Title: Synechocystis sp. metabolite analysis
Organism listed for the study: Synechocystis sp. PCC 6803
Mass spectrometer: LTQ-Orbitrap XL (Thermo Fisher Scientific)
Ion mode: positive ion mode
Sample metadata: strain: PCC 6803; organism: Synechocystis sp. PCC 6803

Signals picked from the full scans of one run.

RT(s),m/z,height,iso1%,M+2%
733,866.2180,4.4e4,-,-
733,445.1387,4.3e4,-,-
733,1130.5533,4.1e4,54,-
733,1123.6283,4.0e4,-,-
733,196.0435,3.9e4,-,-
733,609.2614,3.7e4,-,-
733,726.3597,3.5e4,-,-
736,856.7314,2.5e5,17,-
736,159.5553,2.2e5,21,-
736,856.4805,1.4e5,79,-
736,272.1339,1.3e5,-,-
736,188.0573,8.7e4,-,-
736,176.5493,8.0e4,-,-
736,520.1922,7.8e4,-,-
736,391.0844,5.7e4,-,-
736,235.1756,5.6e4,-,-
736,248.1128,5.4e4,-,-
736,1051.5944,5.2e4,-,-
736,1205.6560,4.5e4,41,-
736,163.0601,4.5e4,-,-
736,314.0915,4.1e4,-,-
736,810.3865,3.9e4,145,-
736,180.0683,3.8e4,-,-
736,242.1862,3.5e4,-,-
736,1141.9298,3.4e4,-,-
739,190.2737,2.4e5,-,-
739,401.1307,2.1e5,34,-
739,266.0919,1.9e5,-,-
739,175.5302,1.8e5,-,-
739,190.3851,1.8e5,-,-
739,1226.3402,1.7e5,159,-
739,282.0669,1.5e5,24,-
739,531.1894,1.3e5,-,-
739,190.2180,1.3e5,-,-
739,1722.9444,1.2e5,158,-
739,393.1419,1.1e5,29,-
739,528.1810,1.0e5,39,-
739,409.1166,1.0e5,-,-
739,937.4651,9.8e4,79,-
739,1712.7076,8.9e4,113,-
739,1148.9648,5.7e4,273,-
739,216.0491,5.6e4,-,-
739,536.1671,5.4e4,-,-
739,526.2340,5.3e4,-,-
739,1840.0067,4.8e4,-,-
739,345.0767,4.6e4,-,-
739,194.1175,4.1e4,-,-
739,1408.7823,3.9e4,131,-
739,246.1447,3.9e4,-,-
739,1682.2454,3.8e4,-,-
742,190.3294,2.5e5,-,-
742,190.4408,9.1e4,-,-
742,338.0572,7.4e4,-,-
742,593.1597,6.6e4,-,-
742,339.0597,5.4e4,-,-
742,323.0822,5.3e4,-,-
742,562.1190,4.9e4,-,-
742,355.0319,4.8e4,-,-
742,1734.4364,4.2e4,82,-
742,235.1704,3.5e4,-,-
742,1154.2864,3.3e4,98,-
742,1409.7866,3.3e4,-,-
745,857.2325,2.1e5,-,-
745,821.9071,1.9e5,50,-
745,1016.4158,1.2e5,46,-
745,1149.9677,1.1e5,-,-
745,182.0674,8.3e4,-,-
745,1156.6271,5.2e4,-,-
745,870.4616,4.0e4,-,-
745,1205.9886,3.4e4,-,-
749,323.0637,1.4e5,-,-
749,350.1443,1.4e5,-,-
749,204.0866,1.4e5,-,-
749,994.4338,1.1e5,47,-
749,282.1196,7.2e4,-,-
749,993.9890,6.4e4,74,-
749,732.2582,5.0e4,-,-
749,862.4742,4.7e4,-,-
749,866.7194,4.1e4,-,-
749,862.2236,4.1e4,-,-
749,1150.6358,3.4e4,-,-
752,1826.4835,1.3e5,-,-
755,1294.6813,2.5e5,-,-
755,1827.9879,2.0e5,-,-
755,293.0650,1.8e5,-,-
755,325.0149,1.8e5,-,-
755,579.1788,1.5e5,-,-
755,423.1289,1.5e5,-,-
757,1040.9797,2.6e5,-,-
757,592.6355,2.3e5,-,-
757,276.1011,2.1e5,-,-
757,1155.5098,1.9e5,-,-
757,1942.0185,1.5e5,-,-
757,258.1083,1.5e5,-,-
757,1371.3685,1.4e5,-,-
757,1067.4049,1.4e5,-,-
759,1268.5391,2.3e5,120,-
759,230.0780,2.2e5,-,-
759,1506.9373,2.1e5,111,-
759,1396.8841,2.1e5,-,-
